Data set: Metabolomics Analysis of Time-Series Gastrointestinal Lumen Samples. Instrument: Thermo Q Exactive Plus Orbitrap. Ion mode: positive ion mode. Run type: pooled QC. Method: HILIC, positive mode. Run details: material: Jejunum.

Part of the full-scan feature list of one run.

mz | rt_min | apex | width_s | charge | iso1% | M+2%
261.145 | 7.97 | 8.0e5 | 3 | 1 | 13 | -
70.065 | 7.98 | 2.5e6 | 4 | 1 | 5 | -
98.097 | 7.98 | 5.6e5 | 22 | - | - | -
114.111 | 7.98 | 4.5e5 | 40 | - | - | -
334.198 | 7.98 | 3.3e5 | 3 | - | - | -
310.177 | 7.98 | 3.2e5 | 6 | - | - | -
479.138 | 7.99 | 1.5e6 | 2 | 1 | 20 | -
397.133 | 7.99 | 7.1e5 | 2 | 1 | 17 | -
411.148 | 7.99 | 6.5e5 | 3 | - | - | -
295.130 | 7.99 | 4.4e5 | 3 | - | - | -
437.165 | 7.99 | 2.6e5 | 4 | - | - | -
117.111 | 7.99 | 2.4e5 | 19 | - | - | -
214.034 | 8.00 | 6.0e5 | 8 | - | - | -
383.117 | 8.00 | 3.3e5 | 2 | - | - | -
253.119 | 8.00 | 2.9e5 | 3 | - | - | -
114.092 | 8.01 | 1.7e6 | 2 | 1 | 7 | -
214.071 | 8.01 | 3.2e5 | 12 | - | - | -
223.108 | 8.01 | 3.0e5 | 3 | - | - | -
511.165 | 8.01 | 2.9e5 | 4 | 1 | 32 | -
97.076 | 8.01 | 2.9e5 | 19 | - | - | -
118.065 | 8.01 | 2.6e6 | 10 | - | - | -
182.166 | 8.01 | 2.4e6 | 17 | - | - | -
210.197 | 8.01 | 2.2e6 | 18 | - | - | -
141.139 | 8.01 | 1.8e6 | 5 | - | - | -
145.170 | 8.01 | 1.7e6 | 42 | - | - | -
167.155 | 8.01 | 1.2e6 | 67 | - | - | -
134.118 | 8.01 | 1.0e6 | 39 | 1 | 9 | -
143.155 | 8.01 | 6.7e5 | 31 | - | - | -
349.111 | 8.01 | 6.2e5 | 3 | - | - | -
214.144 | 8.01 | 4.2e5 | 3 | - | - | -
235.106 | 8.01 | 3.8e5 | 4 | - | - | -
75.094 | 8.01 | 2.9e5 | 53 | - | - | -
212.213 | 8.01 | 2.7e5 | 18 | - | - | -
103.131 | 8.01 | 2.5e5 | 41 | - | - | -
219.134 | 8.02 | 1.9e6 | 3 | 1 | 10 | -
100.112 | 8.02 | 1.1e6 | 25 | - | - | -
60.045 | 8.02 | 3.8e5 | 13 | - | - | -
320.182 | 8.02 | 2.8e5 | 3 | - | - | -
290.172 | 8.03 | 3.1e5 | 2 | - | - | -
260.152 | 8.03 | 2.6e5 | 46 | - | - | -
118.086 | 8.04 | 2.2e6 | 3 | - | - | -
70.065 | 8.04 | 2.2e6 | 2 | - | - | -
77.039 | 8.04 | 1.6e6 | 32 | - | - | -
261.145 | 8.04 | 1.2e6 | 3 | - | - | -
214.147 | 8.04 | 6.0e5 | 9 | - | - | -
247.130 | 8.04 | 4.5e5 | 3 | - | - | -
211.200 | 8.04 | 3.5e5 | 14 | - | - | -
122.081 | 8.04 | 3.2e5 | 3 | - | - | -
552.267 | 8.04 | 2.5e5 | 2 | - | - | -
184.181 | 8.05 | 2.2e6 | 28 | 1 | 10 | -
197.090 | 8.05 | 6.7e5 | 4 | - | - | -
96.081 | 8.05 | 5.9e5 | 48 | - | - | -
157.134 | 8.05 | 3.4e5 | 28 | - | - | -
209.090 | 8.05 | 3.1e5 | 2 | - | - | -
72.081 | 8.06 | 2.0e6 | 10 | - | - | -
294.146 | 8.06 | 4.8e5 | 2 | - | - | -
141.139 | 8.07 | 1.7e6 | 7 | 1 | 12 | -
185.165 | 8.07 | 5.0e5 | 24 | - | - | -
600.314 | 8.07 | 3.4e5 | 3 | 1 | 25 | -
75.100 | 8.08 | 2.5e6 | 2 | - | - | -
175.108 | 8.08 | 2.1e6 | 4 | 1 | 7 | -
226.119 | 8.09 | 2.6e5 | 3 | - | - | -
198.089 | 8.09 | 2.4e5 | 3 | - | - | -
278.064 | 8.09 | 2.4e5 | 2 | - | - | -
114.092 | 8.09 | 1.6e6 | 2 | - | - | -
256.082 | 8.09 | 1.4e6 | 3 | 1 | 12 | -
277.086 | 8.09 | 6.6e5 | 3 | - | - | -
214.074 | 8.09 | 5.0e5 | 50 | - | - | -
268.151 | 8.09 | 4.7e5 | 2 | - | - | -
124.040 | 8.09 | 3.7e5 | 3 | - | - | -
322.144 | 8.09 | 2.5e5 | 3 | - | - | -
327.092 | 8.10 | 3.9e5 | 2 | - | - | -
283.129 | 8.10 | 3.0e5 | 3 | - | - | -
223.093 | 8.10 | 2.6e5 | 2 | - | - | -
195.123 | 8.10 | 2.3e5 | 108 | - | - | -
118.087 | 8.11 | 2.0e6 | 3 | - | - | -
365.106 | 8.11 | 1.9e6 | 4 | 1 | 13 | -
114.092 | 8.11 | 1.5e6 | 2 | - | - | -
349.111 | 8.11 | 5.5e5 | 3 | 1 | 17 | -
369.175 | 8.11 | 3.4e5 | 3 | - | - | -
344.182 | 8.11 | 2.6e5 | 4 | - | - | -
305.111 | 8.11 | 2.4e5 | 3 | - | - | -
260.161 | 8.12 | 1.4e6 | 3 | 1 | 11 | -
282.143 | 8.12 | 6.5e5 | 2 | 1 | 15 | -
298.138 | 8.12 | 4.6e5 | 3 | - | - | -
247.130 | 8.12 | 4.3e5 | 3 | - | - | -
347.193 | 8.12 | 2.6e5 | 2 | - | - | -
258.109 | 8.12 | 1.7e6 | 3 | 1 | 12 | -
276.156 | 8.12 | 1.0e6 | 3 | 1 | 11 | -
303.167 | 8.12 | 8.2e5 | 3 | 1 | 13 | -
280.091 | 8.12 | 7.4e5 | 3 | - | - | -
143.155 | 8.12 | 6.1e5 | 34 | - | - | -
581.207 | 8.12 | 5.4e5 | 3 | 1 | 28 | -
287.104 | 8.12 | 3.8e5 | 4 | - | - | -
325.149 | 8.13 | 3.1e5 | 3 | - | - | -
75.100 | 8.15 | 2.4e6 | 3 | - | - | -
168.075 | 8.15 | 3.9e5 | 3 | - | - | -
146.093 | 8.15 | 3.2e5 | 2 | - | - | -
342.165 | 8.15 | 2.7e5 | 3 | - | - | -
219.134 | 8.16 | 1.6e6 | 5 | 1 | 11 | -
320.183 | 8.16 | 9.6e5 | 3 | 1 | 13 | -
279.138 | 8.16 | 5.3e5 | 3 | - | - | -
290.172 | 8.16 | 5.2e5 | 3 | - | - | -
479.139 | 8.16 | 3.8e5 | 3 | - | - | -
405.236 | 8.16 | 3.5e5 | 2 | - | - | -
266.160 | 8.16 | 2.6e5 | 2 | - | - | -
312.154 | 8.16 | 2.6e5 | 3 | - | - | -
265.122 | 8.16 | 9.0e5 | 5 | 1 | 13 | -
214.150 | 8.16 | 5.3e5 | 9 | - | - | -
303.146 | 8.16 | 4.9e5 | 3 | - | - | -
337.111 | 8.16 | 3.6e5 | 3 | - | - | -
239.103 | 8.16 | 3.0e5 | 2 | - | - | -
280.130 | 8.17 | 3.3e5 | 3 | - | - | -
176.092 | 8.18 | 9.5e5 | 3 | - | - | -
292.203 | 8.18 | 4.0e5 | 4 | - | - | -
74.108 | 8.18 | 3.6e5 | 3 | - | - | -
444.246 | 8.18 | 2.6e5 | 3 | - | - | -
176.041 | 8.18 | 2.4e5 | 2 | - | - | -
94.080 | 8.19 | 8.7e5 | 1 | - | - | -
146.981 | 8.19 | 2.9e5 | 81 | - | - | -
141.139 | 8.20 | 1.4e6 | 9 | - | - | -
269.185 | 8.20 | 1.4e6 | 2 | - | - | -
157.078 | 8.20 | 1.2e6 | 3 | - | - | -
136.049 | 8.20 | 1.1e6 | 3 | - | - | -
285.129 | 8.20 | 6.6e5 | 2 | - | - | -
377.215 | 8.20 | 4.6e5 | 2 | - | - | -
288.148 | 8.20 | 4.4e5 | 2 | - | - | -
139.067 | 8.20 | 4.3e5 | 3 | - | - | -
348.177 | 8.20 | 3.6e5 | 3 | - | - | -
244.141 | 8.20 | 3.0e5 | 3 | - | - | -
118.065 | 8.20 | 2.7e6 | 5 | - | - | -
118.087 | 8.20 | 2.2e6 | 6 | - | - | -
136.099 | 8.20 | 2.0e6 | 3 | 1 | 9 | -
133.074 | 8.20 | 1.3e6 | 3 | - | - | -
465.283 | 8.20 | 6.3e5 | 5 | 1 | 28 | -
136.093 | 8.20 | 5.2e5 | 3 | - | - | -
278.118 | 8.20 | 2.8e5 | 3 | - | - | -
114.066 | 8.20 | 2.7e5 | 2 | - | - | -
658.379 | 8.20 | 2.4e5 | 2 | - | - | -
268.128 | 8.21 | 1.5e6 | 3 | 1 | 13 | -
217.130 | 8.21 | 7.1e5 | 3 | - | - | -
283.130 | 8.21 | 3.1e5 | 3 | - | - | -
325.177 | 8.21 | 2.8e5 | 3 | - | - | -
260.161 | 8.22 | 2.1e6 | 3 | 1 | 11 | -
282.143 | 8.22 | 1.4e6 | 2 | - | - | -
146.082 | 8.22 | 1.0e6 | 4 | - | - | -
366.215 | 8.22 | 5.3e5 | 5 | 1 | 14 | -
205.119 | 8.23 | 2.5e6 | 2 | 1 | 8 | -
227.101 | 8.23 | 2.4e6 | 2 | 1 | 9 | -
314.172 | 8.23 | 2.1e6 | 3 | 1 | 19 | -
72.081 | 8.23 | 1.4e6 | 4 | - | - | -
383.191 | 8.23 | 8.7e5 | 2 | 1 | 14 | -
270.146 | 8.23 | 6.3e5 | 5 | 1 | 21 | -
361.209 | 8.23 | 6.2e5 | 3 | - | - | -
342.157 | 8.23 | 5.6e5 | 4 | - | - | -
359.266 | 8.23 | 5.4e5 | 2 | - | - | -
198.088 | 8.23 | 4.3e5 | 2 | - | - | -
276.156 | 8.23 | 4.2e5 | 3 | - | - | -
440.251 | 8.23 | 3.8e5 | 3 | - | - | -
424.218 | 8.23 | 2.6e5 | 2 | - | - | -
320.125 | 8.23 | 2.6e5 | 3 | - | - | -
118.087 | 8.24 | 2.2e6 | 5 | - | - | -
187.108 | 8.24 | 1.5e6 | 6 | 1 | 12 | -
214.102 | 8.24 | 1.1e6 | 38 | - | - | -
209.090 | 8.24 | 6.4e5 | 3 | - | - | -
247.093 | 8.24 | 5.7e5 | 2 | - | - | -
298.138 | 8.24 | 4.5e5 | 2 | - | - | -
349.111 | 8.24 | 4.1e5 | 3 | - | - | -
138.044 | 8.24 | 3.2e5 | 5 | - | - | -
116.071 | 8.24 | 2.9e5 | 6 | - | - | -
377.085 | 8.24 | 2.7e5 | 5 | - | - | -
638.292 | 8.24 | 2.6e5 | 3 | - | - | -
137.038 | 8.24 | 2.5e5 | 5 | - | - | -
310.139 | 8.24 | 2.5e5 | 6 | - | - | -
462.233 | 8.24 | 2.4e5 | 2 | - | - | -
116.107 | 8.24 | 2.1e6 | 4 | - | - | -
266.161 | 8.24 | 1.9e6 | 3 | 1 | 14 | -
337.111 | 8.24 | 1.0e6 | 3 | 1 | 14 | -
176.092 | 8.25 | 1.1e6 | 3 | - | - | -
239.101 | 8.26 | 3.9e5 | 11 | - | - | -
479.138 | 8.27 | 1.3e6 | 3 | 1 | 23 | -
291.144 | 8.27 | 3.2e5 | 3 | - | - | -
269.112 | 8.27 | 9.4e5 | 2 | - | - | -
636.300 | 8.27 | 3.7e5 | 3 | 1 | 33 | -
658.283 | 8.27 | 2.5e5 | 3 | - | - | -
281.114 | 8.28 | 9.5e5 | 3 | 1 | 15 | -
229.119 | 8.28 | 9.4e5 | 2 | - | - | -
307.101 | 8.28 | 7.6e5 | 3 | - | - | -
321.080 | 8.28 | 3.3e5 | 3 | - | - | -
367.198 | 8.28 | 2.4e5 | 7 | - | - | -
77.039 | 8.29 | 1.9e6 | 20 | - | - | -
214.100 | 8.29 | 1.0e6 | 20 | - | - | -
244.093 | 8.29 | 6.0e5 | 3 | - | - | -
320.182 | 8.29 | 3.0e5 | 3 | - | - | -
214.144 | 8.30 | 4.8e5 | 7 | - | - | -
381.177 | 8.31 | 2.6e5 | 3 | - | - | -
118.087 | 8.31 | 1.9e6 | 3 | - | - | -
116.107 | 8.31 | 1.7e6 | 12 | - | - | -
263.075 | 8.31 | 1.6e6 | 3 | 1 | 10 | -
98.097 | 8.31 | 2.9e5 | 18 | - | - | -
431.385 | 8.31 | 2.4e5 | 10 | 1 | 35 | -
266.161 | 8.32 | 2.3e6 | 4 | 1 | 11 | -
118.062 | 8.35 | 1.5e6 | 3 | - | - | -
83.061 | 8.35 | 1.4e6 | 6 | 1 | 3 | -
141.139 | 8.35 | 1.0e6 | 20 | - | - | -
456.319 | 8.35 | 4.8e5 | 4 | 1 | 20 | -
306.167 | 8.35 | 4.0e5 | 2 | - | - | -
214.036 | 8.35 | 3.6e5 | 5 | - | - | -
276.156 | 8.35 | 3.0e5 | 3 | - | - | -
74.109 | 8.35 | 2.8e5 | 4 | - | - | -
214.147 | 8.35 | 6.5e5 | 3 | 1 | 9 | -
120.066 | 8.36 | 1.5e6 | 1 | - | - | -
246.146 | 8.36 | 1.1e6 | 3 | - | - | -
362.193 | 8.36 | 4.0e5 | 3 | - | - | -
268.128 | 8.36 | 3.6e5 | 3 | - | - | -
206.103 | 8.37 | 4.0e5 | 3 | - | - | -
406.133 | 8.38 | 1.5e6 | 3 | 1 | 18 | -
335.096 | 8.39 | 1.1e6 | 3 | 1 | 11 | -
102.055 | 8.39 | 1.0e6 | 4 | - | - | -
112.087 | 8.39 | 9.6e5 | 2 | - | - | -
74.060 | 8.39 | 7.4e5 | 4 | - | - | -
164.030 | 8.39 | 6.6e5 | 4 | - | - | -
280.140 | 8.39 | 4.5e5 | 14 | 1 | 11 | -
107.087 | 8.39 | 3.5e5 | 2 | - | - | -
382.246 | 8.39 | 3.5e5 | 3 | 1 | 27 | -
397.171 | 8.39 | 3.2e5 | 2 | - | - | -
377.085 | 8.39 | 3.1e5 | 5 | - | - | -
375.189 | 8.39 | 2.9e5 | 4 | - | - | -
169.061 | 8.39 | 2.6e5 | 4 | - | - | -
489.283 | 8.39 | 1.9e6 | 3 | 2 | 56 | -
176.092 | 8.39 | 5.9e5 | 3 | - | - | -
203.114 | 8.39 | 4.7e5 | 3 | - | - | -
79.092 | 8.39 | 4.5e5 | 4 | - | - | -
294.146 | 8.39 | 2.8e5 | 3 | - | - | -
125.097 | 8.40 | 2.7e6 | 3 | 1 | 5 | -
310.140 | 8.40 | 1.0e6 | 2 | 1 | 17 | -
112.087 | 8.40 | 7.6e5 | 3 | - | - | -
214.150 | 8.40 | 4.2e5 | 6 | - | - | -
332.123 | 8.40 | 3.6e5 | 3 | - | - | -
244.130 | 8.41 | 7.9e5 | 3 | 1 | 7 | -
247.130 | 8.42 | 1.6e6 | 3 | 1 | 13 | -
269.114 | 8.42 | 1.2e6 | 3 | 1 | 12 | -
291.096 | 8.42 | 6.4e5 | 3 | - | - | -
369.176 | 8.42 | 6.2e5 | 4 | 1 | 15 | -
347.193 | 8.42 | 3.5e5 | 5 | - | - | -
288.156 | 8.43 | 6.3e5 | 3 | 1 | 8 | -
148.043 | 8.43 | 4.8e5 | 3 | - | - | -
214.144 | 8.43 | 2.8e5 | 4 | - | - | -
333.178 | 8.44 | 2.3e6 | 3 | 1 | 14 | -
355.160 | 8.44 | 1.7e6 | 3 | 1 | 16 | -
214.100 | 8.44 | 1.0e6 | 37 | - | - | -
510.255 | 8.44 | 4.4e5 | 3 | - | - | -
412.181 | 8.44 | 3.1e5 | 5 | - | - | -
114.092 | 8.45 | 9.9e5 | 4 | - | - | -
214.109 | 8.45 | 3.3e5 | 12 | - | - | -
183.075 | 8.46 | 9.8e5 | 2 | - | - | -
284.122 | 8.46 | 2.4e5 | 3 | - | - | -
320.161 | 8.46 | 2.4e5 | 3 | - | - | -
311.125 | 8.46 | 3.9e5 | 4 | - | - | -
254.112 | 8.46 | 2.8e5 | 3 | - | - | -
273.109 | 8.47 | 1.5e6 | 3 | 1 | 13 | -
232.130 | 8.47 | 5.0e5 | 3 | - | - | -
318.107 | 8.47 | 3.5e5 | 2 | - | - | -
102.128 | 8.48 | 2.6e6 | 3 | - | - | -
205.119 | 8.48 | 2.1e6 | 3 | 1 | 8 | -
72.081 | 8.48 | 1.4e6 | 10 | - | - | -
204.099 | 8.48 | 1.2e6 | 3 | 1 | 4 | -
296.125 | 8.48 | 4.5e5 | 2 | - | - | -
276.156 | 8.48 | 4.4e5 | 6 | - | - | -
401.288 | 8.48 | 4.1e5 | 3 | - | - | -
396.186 | 8.48 | 3.7e5 | 6 | - | - | -
298.138 | 8.48 | 3.4e5 | 6 | - | - | -
304.151 | 8.48 | 3.1e5 | 7 | - | - | -
265.122 | 8.49 | 1.1e6 | 3 | - | - | -
306.167 | 8.49 | 7.4e5 | 3 | 1 | 16 | -
287.104 | 8.49 | 2.7e5 | 4 | - | - | -
300.109 | 8.49 | 2.4e5 | 2 | - | - | -
328.149 | 8.50 | 3.1e5 | 3 | - | - | -
214.071 | 8.50 | 3.0e5 | 11 | - | - | -
76.039 | 8.50 | 1.2e6 | 1 | - | - | -
367.122 | 8.50 | 1.0e6 | 3 | 1 | 14 | -
276.120 | 8.50 | 9.3e5 | 2 | 1 | 12 | -
325.149 | 8.50 | 5.1e5 | 4 | - | - | -
155.093 | 8.50 | 4.8e5 | 7 | - | - | -
120.003 | 8.50 | 3.4e5 | 2 | - | - | -
401.204 | 8.50 | 2.7e5 | 3 | - | - | -
337.111 | 8.51 | 2.2e6 | 3 | 1 | 12 | -
202.069 | 8.51 | 1.4e6 | 2 | - | - | -
214.150 | 8.51 | 5.0e5 | 3 | 1 | 9 | -
258.111 | 8.51 | 4.8e5 | 3 | - | - | -
303.167 | 8.51 | 4.5e5 | 3 | - | - | -
162.077 | 8.51 | 2.9e5 | 6 | - | - | -
77.039 | 8.52 | 1.7e6 | 11 | 1 | 9 | -
214.037 | 8.52 | 4.3e5 | 4 | - | - | -
318.167 | 8.52 | 2.6e5 | 7 | - | - | -
415.163 | 8.52 | 2.6e5 | 3 | - | - | -
302.124 | 8.52 | 2.5e5 | 4 | - | - | -
214.102 | 8.53 | 1.0e6 | 37 | - | - | -
214.033 | 8.53 | 6.8e5 | 28 | - | - | -
305.085 | 8.53 | 6.6e5 | 2 | - | - | -
176.092 | 8.53 | 4.2e5 | 3 | - | - | -
352.199 | 8.53 | 3.0e5 | 7 | - | - | -
311.133 | 8.54 | 2.4e6 | 3 | 1 | 10 | -
214.081 | 8.54 | 1.2e6 | 21 | - | - | -
458.252 | 8.54 | 4.5e5 | 9 | 1 | 25 | -
367.161 | 8.54 | 3.3e5 | 2 | - | - | -
439.143 | 8.54 | 3.2e5 | 2 | - | - | -
374.204 | 8.54 | 3.1e5 | 3 | - | - | -
406.133 | 8.54 | 3.1e5 | 4 | - | - | -
347.193 | 8.54 | 2.4e5 | 4 | - | - | -
289.151 | 8.54 | 1.4e6 | 3 | 1 | 12 | -
418.157 | 8.54 | 8.7e5 | 3 | - | - | -
268.128 | 8.54 | 5.0e5 | 3 | - | - | -
85.029 | 8.55 | 1.4e6 | 3 | - | - | -
325.114 | 8.55 | 1.4e6 | 4 | 1 | 17 | -
145.050 | 8.55 | 1.2e6 | 3 | 1 | 4 | -
180.087 | 8.55 | 7.5e5 | 6 | - | - | -
343.125 | 8.55 | 6.1e5 | 3 | - | - | -
206.103 | 8.55 | 5.6e5 | 7 | - | - | -
300.156 | 8.55 | 4.9e5 | 6 | - | - | -
198.098 | 8.55 | 3.4e5 | 3 | - | - | -
118.087 | 8.56 | 2.3e6 | 16 | - | - | -
127.039 | 8.56 | 1.3e6 | 3 | - | - | -
97.029 | 8.56 | 1.1e6 | 3 | - | - | -
707.223 | 8.56 | 7.1e5 | 4 | 1 | 33 | -
163.060 | 8.56 | 6.4e5 | 3 | - | - | -
289.093 | 8.56 | 4.6e5 | 3 | - | - | -
91.275 | 8.56 | 3.1e5 | 5 | - | - | -
69.034 | 8.56 | 3.0e5 | 3 | - | - | -
225.117 | 8.56 | 2.8e5 | 7 | - | - | -
259.082 | 8.56 | 2.5e5 | 2 | - | - | -
88.076 | 8.57 | 2.8e6 | 6 | - | - | -
75.100 | 8.57 | 1.7e6 | 3 | - | - | -
381.080 | 8.57 | 5.4e5 | 8 | 1 | 17 | -
233.114 | 8.58 | 2.4e6 | 3 | 1 | 8 | -
135.102 | 8.58 | 7.9e5 | 21 | - | - | -
734.392 | 8.58 | 3.9e5 | 4 | 1 | 44 | -
367.700 | 8.58 | 3.0e5 | 4 | 2 | 49 | -
391.236 | 8.59 | 3.3e5 | 8 | - | - | -
366.215 | 8.59 | 2.9e5 | 5 | - | - | -
387.272 | 8.59 | 2.5e5 | 3 | - | - | -
204.099 | 8.60 | 6.8e5 | 3 | - | - | -
310.141 | 8.60 | 3.8e5 | 3 | - | - | -
191.103 | 8.61 | 1.2e6 | 3 | - | - | -
213.085 | 8.61 | 3.3e5 | 2 | - | - | -
306.167 | 8.62 | 4.0e5 | 4 | 1 | 10 | -
337.112 | 8.62 | 3.5e5 | 4 | - | - | -
287.245 | 8.63 | 4.3e5 | 3 | - | - | -
88.112 | 8.65 | 6.0e5 | 81 | - | - | -
707.224 | 8.65 | 5.5e5 | 3 | 1 | 25 | -
276.120 | 8.65 | 3.8e5 | 4 | - | - | -
645.358 | 8.65 | 2.6e5 | 2 | - | - | -
266.124 | 8.66 | 2.5e6 | 4 | - | - | -
118.087 | 8.66 | 2.2e6 | 8 | - | - | -
226.119 | 8.66 | 1.9e6 | 4 | 1 | 11 | -
341.183 | 8.66 | 1.6e6 | 9 | 1 | 15 | -
173.093 | 8.66 | 4.9e5 | 6 | - | - | -
287.118 | 8.66 | 4.1e5 | 3 | - | - | -
678.310 | 8.66 | 3.2e5 | 2 | - | - | -
632.363 | 8.66 | 2.7e5 | 3 | - | - | -
229.119 | 8.66 | 2.6e5 | 13 | - | - | -
608.228 | 8.66 | 2.5e5 | 3 | - | - | -
188.036 | 8.67 | 8.5e5 | 3 | - | - | -
375.188 | 8.67 | 5.0e5 | 3 | 1 | 9 | -
264.119 | 8.67 | 3.4e5 | 2 | - | - | -
214.071 | 8.67 | 2.9e5 | 3 | - | - | -
174.104 | 8.68 | 3.0e5 | 4 | - | - | -
149.027 | 8.68 | 2.7e5 | 3 | - | - | -
267.109 | 8.68 | 2.4e5 | 3 | - | - | -
622.210 | 8.69 | 2.4e6 | 5 | 1 | 26 | 7
114.092 | 8.69 | 8.0e5 | 9 | - | - | -
104.107 | 8.69 | 1.6e6 | 1 | 1 | 8 | -
523.214 | 8.69 | 9.9e5 | 4 | 1 | 21 | -
64.527 | 8.70 | 2.2e6 | 3 | - | - | -
501.233 | 8.70 | 1.2e6 | 3 | 1 | 17 | -
296.067 | 8.70 | 7.8e5 | 4 | - | - | -
284.107 | 8.70 | 3.4e5 | 3 | - | - | -
316.164 | 8.70 | 3.2e5 | 3 | - | - | -
154.134 | 8.70 | 2.6e5 | 3 | - | - | -
448.145 | 8.70 | 2.5e5 | 3 | - | - | -
104.107 | 8.71 | 2.6e6 | 3 | 1 | 5 | 8
214.147 | 8.71 | 6.7e5 | 9 | - | - | -
125.000 | 8.71 | 6.5e5 | 3 | - | - | -
184.074 | 8.71 | 5.2e5 | 3 | - | - | -
232.130 | 8.71 | 4.4e5 | 3 | - | - | -
598.286 | 8.71 | 2.7e5 | 2 | - | - | -
336.088 | 8.71 | 2.6e5 | 2 | - | - | -
64.526 | 8.72 | 2.5e6 | 3 | - | - | -
259.108 | 8.72 | 5.5e5 | 4 | - | - | -
221.019 | 8.72 | 3.4e5 | 4 | - | - | -
315.128 | 8.72 | 3.1e5 | 3 | - | - | -
151.102 | 8.73 | 1.3e6 | 4 | - | - | -
89.076 | 8.73 | 7.2e5 | 3 | - | - | -
101.071 | 8.73 | 4.7e5 | 4 | - | - | -
174.090 | 8.73 | 2.0e6 | 4 | - | - | -
134.075 | 8.73 | 1.0e6 | 4 | - | - | -
88.070 | 8.73 | 6.2e5 | 4 | - | - | -
263.107 | 8.73 | 4.1e5 | 6 | - | - | -
591.352 | 8.73 | 3.7e5 | 4 | 1 | 33 | -
148.074 | 8.73 | 3.6e5 | 4 | - | - | -
